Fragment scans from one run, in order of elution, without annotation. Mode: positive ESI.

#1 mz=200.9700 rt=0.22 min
[84.9597,0.045], [116.9881,0.035], [134.9988,0.263], [144.9830,0.028], [153.0094,0.118], [162.9937,0.252], [172.9780,0.108], [190.9886,1.000], [191.9894,0.077], [200.9728,0.223]

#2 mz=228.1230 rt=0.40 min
[70.0655,0.134], [83.0605,0.167], [84.0809,0.287], [86.0965,0.301], [99.0440,0.225], [108.0444,0.249], [112.0505,0.198], [114.0550,0.178], [126.0548,0.182], [154.0498,0.146], [164.1068,0.182], [182.1173,1.000], [211.1074,0.175], [228.1209,0.756]

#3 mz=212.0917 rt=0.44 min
[70.0655,0.159], [84.0809,0.146], [86.0965,0.068], [87.0441,0.249], [109.0760,0.069], [126.0550,0.364], [152.0707,0.221], [166.0858,0.172], [166.0979,0.163], [167.0815,0.066], [168.0652,0.081], [184.0432,0.092], [194.0805,0.405], [212.0893,1.000]

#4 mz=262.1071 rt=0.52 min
[81.0335,0.233], [84.0808,0.454], [86.0965,0.426], [91.0542,0.660], [108.0444,0.207], [114.0662,0.358], [120.0809,0.348], [130.0650,0.557], [131.0493,0.201], [156.0807,0.661], [198.0916,0.458], [216.1021,0.501], [216.1236,0.267], [262.1057,1.000]

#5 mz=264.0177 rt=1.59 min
[58.0659,0.473], [120.0818,0.586], [158.8712,0.473], [264.0165,1.000]

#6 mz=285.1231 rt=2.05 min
[68.0175,0.023], [72.0811,0.040], [84.0807,0.043], [86.0964,0.104], [112.9837,0.023], [134.0964,0.138], [266.7202,0.034], [267.1129,0.060], [285.1254,1.000]

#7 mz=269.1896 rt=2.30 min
[72.0446,0.091], [79.0947,0.062], [81.0705,0.063], [84.0808,0.132], [86.0967,0.128], [110.0713,0.137], [269.1897,1.000]

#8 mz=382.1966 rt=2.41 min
[70.0655,0.271], [72.0810,0.061], [84.0809,0.219], [86.0964,0.180], [110.0715,0.087], [115.8488,0.037], [120.0808,0.061], [154.0613,0.051], [240.1836,0.218], [249.7384,0.045], [269.1104,0.071], [318.1826,0.086], [336.1916,0.986], [382.1937,1.000]

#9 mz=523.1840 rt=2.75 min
[70.0655,0.041], [72.0809,0.034], [84.0809,0.034], [86.0964,0.133], [96.8682,0.032], [190.9972,0.030], [221.0464,0.037], [239.0583,0.507], [257.0692,0.155], [272.1538,0.030], [281.0695,0.303], [299.0797,1.000], [317.0930,0.043], [523.1824,0.118]

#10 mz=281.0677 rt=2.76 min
[70.0654,0.032], [84.0808,0.068], [92.0266,0.031], [128.8815,0.027], [166.0437,0.028], [221.0482,0.052], [237.0798,0.133], [239.0590,1.000], [246.2435,0.035], [255.0917,0.034], [257.0703,0.149]

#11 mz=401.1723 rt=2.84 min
[70.0654,0.165], [72.0812,0.150], [84.0811,0.182], [86.0965,0.149], [102.0551,0.069], [123.8608,0.077], [220.1338,0.109], [236.1289,0.073], [237.3013,0.075], [326.1856,0.075], [358.1725,0.093], [368.4381,0.080], [383.1587,0.075], [401.1701,1.000]

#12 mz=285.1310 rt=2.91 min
[72.0807,0.030], [76.9696,0.030], [80.8999,0.029], [84.0808,0.068], [86.0965,0.067], [105.0697,0.033], [131.0860,0.030], [201.1223,0.030], [223.1660,0.031], [239.1764,0.035], [285.1307,1.000]

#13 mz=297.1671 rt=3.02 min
[84.0810,0.048], [95.0494,0.022], [121.0643,0.027], [149.0598,1.000], [150.0638,0.027], [156.8766,0.022], [207.0796,0.065], [235.0753,0.103], [253.0861,0.027], [261.0539,0.022], [264.9169,0.022], [279.0657,0.034], [279.1018,0.092], [297.1655,0.698]

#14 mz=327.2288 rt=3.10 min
[53.9967,0.050], [67.8825,0.053], [73.1060,0.050], [86.0967,0.077], [121.1022,0.068], [157.1013,0.064], [253.1959,0.094], [327.2294,1.000]

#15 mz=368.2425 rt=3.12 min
[50.9019,0.026], [75.0679,0.028], [84.0809,0.053], [121.1006,0.032], [132.0489,0.030], [215.8543,0.035], [290.2112,0.218], [314.2122,0.043], [332.2218,1.000], [333.2246,0.052], [350.2327,0.791], [351.2334,0.051], [354.2033,0.038], [368.2467,0.745]

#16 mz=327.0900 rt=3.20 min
[68.9972,0.045], [70.0657,0.041], [84.0810,0.082], [114.0661,0.058], [149.0958,0.048], [199.0761,0.055], [218.0795,0.042], [241.0860,0.040], [259.0976,0.047], [267.0643,0.089], [281.0798,0.059], [309.0757,0.090], [327.0870,1.000]

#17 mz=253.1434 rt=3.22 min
[81.0701,0.315], [95.0855,0.270], [109.0646,0.312], [121.0648,0.886], [139.0753,0.817], [147.1170,0.395], [171.1166,0.243], [175.1120,0.305], [189.1276,0.394], [193.1219,0.548], [199.1118,0.393], [217.1226,1.000], [235.1331,0.385], [253.1407,0.601]

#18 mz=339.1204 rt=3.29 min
[70.0654,0.064], [81.0698,0.086], [84.0810,0.060], [130.0869,0.052], [137.0961,0.056], [177.0549,0.100], [289.9257,0.053], [305.9390,0.061], [339.1194,1.000]

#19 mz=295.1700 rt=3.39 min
[107.0490,0.049], [207.0802,0.066], [210.0674,0.042], [211.0752,0.072], [221.0961,0.287], [225.0910,0.545], [239.1064,0.064], [249.0908,0.517], [250.0945,0.042], [253.0857,0.666], [254.0893,0.059], [267.1013,1.000], [268.1046,0.091], [277.0856,0.238]

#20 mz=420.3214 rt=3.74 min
[149.9541,0.047], [168.9411,0.043], [420.3227,1.000]

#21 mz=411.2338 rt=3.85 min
[70.0653,0.042], [91.9126,0.066], [119.0853,0.048], [177.0548,0.099], [235.1446,0.049], [349.2367,0.051], [393.2257,0.100], [411.2352,1.000]

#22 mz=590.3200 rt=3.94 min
[72.0810,0.035], [107.0492,0.127], [112.1118,0.024], [122.0276,0.022], [149.0599,0.070], [205.1339,0.056], [206.1176,1.000], [207.1205,0.029], [220.1331,0.069], [277.1907,0.404], [343.1651,0.411], [424.2589,0.332], [425.2508,0.064], [442.2686,0.176]

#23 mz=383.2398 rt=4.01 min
[74.0714,0.067], [80.0850,0.029], [198.0990,0.036], [307.7673,0.035], [321.2022,0.037], [383.2396,1.000]

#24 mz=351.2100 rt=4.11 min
[69.0339,0.456], [70.0656,0.490], [91.9104,0.506], [95.0856,1.000], [105.0703,0.598], [107.0855,0.731], [121.1014,0.898], [133.1014,0.612], [159.1175,0.607], [173.0950,0.486], [209.1317,0.838], [223.1480,0.534], [272.2379,0.483], [333.2154,0.476]

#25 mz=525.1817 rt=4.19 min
[73.9489,0.062], [213.1234,0.124], [370.1888,0.075], [409.2041,0.135], [427.2152,0.874], [428.2177,0.088], [445.2260,1.000], [446.2318,0.121], [486.4301,0.065], [525.1799,0.316]

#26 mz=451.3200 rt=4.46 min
[95.0856,0.636], [107.0854,0.680], [119.0856,0.641], [124.0393,0.568], [133.1011,0.579], [145.1013,0.700], [157.1010,0.592], [159.1173,0.514], [171.1168,0.432], [173.1327,0.444], [175.1480,0.627], [199.1479,1.000], [213.1641,0.512], [451.3255,0.956]

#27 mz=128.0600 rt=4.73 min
[55.9349,0.051], [82.0651,0.044], [86.9558,0.034], [128.0620,1.000]

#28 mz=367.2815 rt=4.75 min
[74.0716,0.043], [81.0700,0.022], [91.9425,0.024], [95.0853,0.029], [119.0854,0.025], [131.9973,0.025], [145.1010,0.028], [226.7854,0.024], [285.0754,0.028], [367.2826,1.000]

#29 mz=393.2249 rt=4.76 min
[81.0699,0.079], [105.0701,0.080], [106.9811,0.086], [109.1006,0.081], [157.1011,0.091], [159.1177,0.097], [161.1329,0.110], [295.8347,0.071], [393.2281,1.000]

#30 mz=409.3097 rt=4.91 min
[81.0702,0.346], [93.0698,0.157], [95.0855,0.391], [107.0857,0.337], [109.1012,0.159], [135.0803,0.315], [145.1013,0.283], [147.1163,0.225], [159.1171,0.440], [161.1326,0.316], [163.1480,0.271], [173.1330,0.293], [391.2996,0.248], [409.3076,1.000]

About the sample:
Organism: Mus musculus
Mass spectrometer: Q Exactive
Latitude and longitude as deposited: 40.10 N, 107.25 W
Method: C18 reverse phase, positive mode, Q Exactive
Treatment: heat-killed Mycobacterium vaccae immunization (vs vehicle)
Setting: normal light:dark cycle
Social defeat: SHC
Time: day 62
Material: feces
Strain: C57BL/6N
Title: ONR Primary - Stool
